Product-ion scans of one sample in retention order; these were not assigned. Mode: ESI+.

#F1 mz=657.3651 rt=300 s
peak_list = [(129.1011,1),(187.0988,1),(215.1009,1),(240.1391,1),(410.8403,1),(509.1747,1),(530.2224,2),(654.2618,1),(655.3434,1),(657.3685,100)]

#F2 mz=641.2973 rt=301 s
peak_list = [(129.0932,3),(526.2969,3),(563.4214,3),(583.2909,25),(584.2501,6),(584.2913,5),(638.2722,6),(639.2446,4),(639.2863,2),(641.2994,100)]

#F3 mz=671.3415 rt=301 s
peak_list = [(159.0916,6),(183.1261,4),(199.1051,6),(266.1631,4),(311.1353,4),(443.2484,6),(494.6781,7),(594.3367,5),(613.3405,11),(671.3423,100)]

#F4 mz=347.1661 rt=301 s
peak_list = [(171.0396,8),(209.0383,6),(252.9355,6),(272.8827,7),(281.9000,9),(288.8882,10),(290.9058,6),(303.1078,5),(344.6591,8),(347.1684,100)]

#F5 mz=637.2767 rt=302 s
peak_list = [(137.0364,18),(143.0899,21),(159.0798,18),(228.1606,19),(446.8720,20),(464.8914,22),(507.1964,21),(583.2875,100),(635.3734,28),(637.2797,46)]

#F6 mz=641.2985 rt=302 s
peak_list = [(110.0723,3),(120.0804,2),(129.1033,2),(229.1513,3),(525.2731,3),(583.3026,23),(584.3002,5),(585.2748,4),(639.2892,3),(641.2978,100)]

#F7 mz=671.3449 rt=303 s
peak_list = [(112.0920,2),(126.0497,2),(136.0729,3),(147.1010,2),(159.0912,2),(173.1199,2),(397.1967,2),(613.3381,9),(614.3315,5),(671.3447,100)]

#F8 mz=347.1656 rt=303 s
peak_list = [(144.0686,3),(145.0048,3),(218.0828,3),(251.9018,3),(278.9034,2),(288.9041,2),(333.1130,3),(338.8931,2),(345.1567,4),(347.1667,100)]

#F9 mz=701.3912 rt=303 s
peak_list = [(136.0703,5),(629.8862,5),(674.5964,5),(701.3913,100)]

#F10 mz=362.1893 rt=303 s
peak_list = [(115.0483,6),(143.0773,11),(218.1050,5),(221.0972,6),(269.0135,4),(279.8968,5),(318.8960,4),(359.6504,6),(360.1839,7),(362.1888,100)]

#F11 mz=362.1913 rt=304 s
peak_list = [(143.0860,7),(264.8716,4),(273.8841,4),(286.9316,4),(291.8907,3),(300.8908,4),(318.9370,3),(330.8745,3),(359.7047,5),(362.1915,100)]

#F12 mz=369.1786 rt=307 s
peak_list = [(191.9341,5),(194.1335,13),(195.1372,6),(276.0388,5),(306.0147,8),(329.0282,10),(347.0396,6),(354.8736,5),(367.1748,6),(369.1797,100)]

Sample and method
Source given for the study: Mus musculus
MS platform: maXis 4G
Run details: material: lung tissue; clinical group: diseased lung
Project: Subset of metabolome from diseased human lung for protocol example
Repository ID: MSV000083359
